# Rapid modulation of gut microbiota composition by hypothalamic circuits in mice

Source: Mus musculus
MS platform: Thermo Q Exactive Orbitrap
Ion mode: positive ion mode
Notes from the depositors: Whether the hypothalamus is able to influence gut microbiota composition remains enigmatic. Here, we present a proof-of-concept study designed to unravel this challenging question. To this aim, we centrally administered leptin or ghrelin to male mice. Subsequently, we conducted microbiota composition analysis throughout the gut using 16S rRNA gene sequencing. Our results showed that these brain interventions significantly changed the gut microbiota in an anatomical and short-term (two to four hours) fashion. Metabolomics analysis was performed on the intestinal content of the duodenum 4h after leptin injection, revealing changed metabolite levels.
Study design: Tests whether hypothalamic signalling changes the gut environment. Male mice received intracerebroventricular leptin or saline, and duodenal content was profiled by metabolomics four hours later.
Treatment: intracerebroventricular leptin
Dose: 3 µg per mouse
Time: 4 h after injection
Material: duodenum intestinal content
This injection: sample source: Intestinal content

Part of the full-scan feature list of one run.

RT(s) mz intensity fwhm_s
9 79.9898 3.3e5 26
19 76.0393 3.3e5 13
19 82.0527 6.6e4 42
23 62.0603 2.0e5 36
23 83.0408 8.5e4 16
36 105.0423 8.7e5 43
36 64.0160 7.5e5 43
36 79.9898 3.6e5 23
36 76.0394 3.1e5 26
36 758.5684 5.5e4 43
39 122.0964 5.2e5 36
42 298.2736 1.5e5 13
45 108.0682 5.5e5 16
45 88.0757 4.3e5 13
45 222.1487 3.9e4 32
55 369.3512 1.6e6 13
55 228.1957 9.9e5 17
55 372.3105 9.2e5 10
55 244.1906 8.6e5 20
55 355.2840 6.9e5 10
55 353.2684 5.8e5 13
55 377.3235 7.9e4 53
58 313.2371 1.1e6 14
58 171.1492 1.0e6 17
58 180.1018 8.0e5 13
58 139.1118 6.1e5 10
58 168.1019 6.0e5 17
58 309.2421 5.6e5 20
58 210.1125 5.6e5 20
58 300.2896 5.6e5 20
58 212.1281 4.3e5 10
58 179.0638 3.9e5 17
58 295.2266 3.4e5 10
58 297.2422 3.2e5 20
58 279.2317 3.1e5 13
58 321.2421 3.0e5 20
58 335.2212 2.8e5 14
58 351.2163 2.7e5 14
58 251.1851 2.6e5 20
58 293.2109 2.0e5 20
58 309.2059 2.0e5 17
58 239.1640 2.0e5 17
58 591.3176 1.7e5 24
58 83.0813 1.5e5 20
58 223.1692 1.2e5 10
58 184.1332 6.1e4 30
62 501.3072 1.5e6 10
62 84.0574 1.0e6 14
62 60.0447 9.2e5 14
62 342.2382 8.9e5 10
62 291.1700 7.2e5 10
62 300.2014 4.8e5 20
62 130.0499 4.4e5 14
62 83.0399 4.0e5 14
62 358.2333 3.0e5 10
62 83.0804 2.9e5 69
62 83.0645 2.8e5 17
62 282.1182 2.6e5 20
62 520.3309 2.3e5 20
62 186.1489 1.4e5 23
62 220.1331 1.3e5 10
62 83.0669 1.3e5 27
62 101.0710 1.2e5 20
62 128.0706 1.1e5 24
62 83.0505 8.6e4 17
62 158.1175 8.2e4 27
62 83.0685 6.7e4 17
62 75.0559 5.6e4 37
65 210.1488 1.4e6 14
65 83.0579 4.0e5 63
65 413.2755 2.4e5 10
65 300.1915 2.2e5 13
65 208.1332 2.0e5 23
65 385.2442 1.7e5 13
65 261.1441 1.4e5 13
65 181.1335 1.4e5 20
65 502.4979 6.6e4 69
65 156.1019 6.3e4 46
69 144.1019 9.8e5 13
69 136.1121 5.9e5 10
69 192.1383 8.5e4 20
69 192.1747 7.8e4 13
69 167.1178 7.6e4 13
72 217.1181 6.8e5 17
72 130.0611 1.4e5 20
72 150.0914 1.3e5 20
72 166.1226 6.9e4 20
72 178.1589 5.1e4 13
75 88.0393 8.4e5 23
75 278.1594 2.4e5 13
75 71.0605 2.4e5 13
75 174.1276 2.2e5 27
75 123.0849 2.0e5 33
75 330.2462 6.1e4 17
79 123.0511 8.1e5 29
79 231.1337 7.1e5 46
79 158.0963 6.7e5 13
79 180.1017 4.8e5 13
79 164.0818 4.8e5 13
79 303.1688 4.4e5 13
79 228.1592 4.2e5 13
79 516.2983 4.0e5 26
79 123.0182 3.6e5 13
79 305.1856 2.5e5 19
79 638.3463 2.4e5 13
79 131.0895 1.9e5 33
79 353.2319 1.8e5 13
79 214.1436 1.6e5 16
79 357.2630 1.6e5 13
79 389.2530 1.4e5 10
79 123.0638 1.3e5 23
79 144.0807 1.2e5 23
79 152.0819 5.3e4 20
79 181.0971 4.2e4 20
82 116.0706 1.4e6 135
82 256.1540 8.9e5 29
82 244.1541 8.4e5 20
82 174.1124 6.9e5 23
82 268.1540 4.7e5 16
82 64.0160 4.2e5 16
82 160.0967 3.6e5 23
82 60.0810 3.4e5 131
82 339.2525 2.2e5 10
82 83.0407 1.7e5 16
82 86.0963 1.6e5 111
82 172.0967 1.3e5 13
82 182.0811 7.4e4 46
82 96.0574 6.7e4 20
82 267.1716 6.4e4 196
82 122.0601 5.1e4 50
82 95.0635 5.0e4 20
85 140.1069 1.8e6 10
85 130.1590 1.6e6 72
85 212.1490 1.6e6 16
85 563.2646 7.1e5 13
85 151.0964 6.1e5 33
85 137.0457 5.3e5 98
85 168.1229 5.3e5 33
85 258.1697 4.8e5 19
85 186.1124 3.6e5 10
85 346.1786 3.5e5 10
85 105.0424 3.5e5 16
85 214.1072 3.2e5 19
85 170.1175 1.6e5 53
85 133.0859 8.1e4 20
85 134.0811 6.9e4 157
88 239.1486 1.5e6 16
88 376.1895 1.4e6 10
88 360.1945 7.7e5 13
88 176.0375 4.8e5 13
88 455.3223 4.5e5 13
88 146.0812 4.5e5 13
88 321.1727 2.3e5 16
88 274.1835 1.0e5 23
88 203.1389 1.0e5 39
88 200.1280 9.5e4 26
92 119.0605 1.8e6 13
92 356.2535 1.4e6 16
92 372.2487 1.3e6 19
92 164.0817 1.3e6 13
92 80.0493 1.0e6 13
92 215.1388 1.0e6 13
92 201.1232 9.9e5 13
92 112.0757 6.7e5 13
92 441.3069 5.8e5 13
92 115.0501 3.5e5 13
92 342.2016 3.3e5 19
92 390.2050 3.0e5 16
92 92.0027 1.7e5 23
92 461.2425 1.6e5 13
92 517.3018 1.3e5 29
92 89.0709 1.0e5 33
92 86.0235 8.2e4 23
95 217.1181 1.6e6 13
95 401.2384 1.0e6 19
95 358.2330 9.5e5 23
95 443.2860 6.9e5 13
95 469.3015 5.7e5 10
95 376.2228 5.4e5 19
95 362.1739 4.7e5 13
95 439.2908 4.1e5 13
95 325.2118 3.3e5 13
98 302.1706 1.2e6 10
98 246.1520 1.2e6 19
98 377.2275 9.2e5 10
98 208.0636 8.0e5 10
98 344.2175 8.0e5 16
98 406.2330 7.6e5 19
98 152.1069 7.2e5 20
98 474.2806 6.1e5 16
98 388.2536 4.3e5 13
98 401.1846 3.6e5 13
98 126.0913 2.7e5 16
98 229.1544 1.9e5 26
98 425.2758 1.1e5 10
98 498.2877 1.1e5 20
98 81.0423 9.6e4 42
101 357.1109 1.6e6 16
101 139.0501 9.2e5 10
101 323.0579 9.1e5 13
